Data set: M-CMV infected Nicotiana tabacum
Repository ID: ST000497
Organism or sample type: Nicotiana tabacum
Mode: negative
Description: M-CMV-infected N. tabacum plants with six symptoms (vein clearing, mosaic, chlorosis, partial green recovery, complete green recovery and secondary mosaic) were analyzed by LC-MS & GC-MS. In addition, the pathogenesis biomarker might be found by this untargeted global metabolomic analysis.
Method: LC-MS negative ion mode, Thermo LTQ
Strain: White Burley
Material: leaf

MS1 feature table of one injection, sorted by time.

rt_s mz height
163 415.2 1.8e3
163 228.2 1.7e3
163 683.3 1.0e3
163 479.3 1.0e3
163 482.3 9.8e2
163 421.3 7.5e2
163 422.4 7.2e2
164 458.4 9.9e2
164 563.1 8.0e2
164 316.3 1.6e3
164 345.2 9.6e2
164 380.2 7.6e2
165 481.3 2.2e3
165 189.1 1.6e3
165 367.2 1.5e3
165 321.1 1.2e3
165 443.2 9.3e2
165 236.5 2.4e3
165 519.3 8.6e2
165 516.6 7.6e2
166 243.1 4.0e3
166 237.0 2.1e3
166 389.2 2.1e3
166 350.3 1.9e3
166 470.9 1.6e3
166 378.3 9.9e2
166 246.3 8.5e2
166 491.3 7.7e2
166 683.1 6.7e3
166 351.4 1.8e3
166 291.2 1.4e3
166 535.4 1.2e3
166 500.2 7.4e2
167 347.2 1.8e3
167 388.6 1.0e3
167 428.5 9.1e2
167 202.1 7.9e2
167 450.3 7.5e2
167 494.5 3.4e3
167 501.1 1.9e3
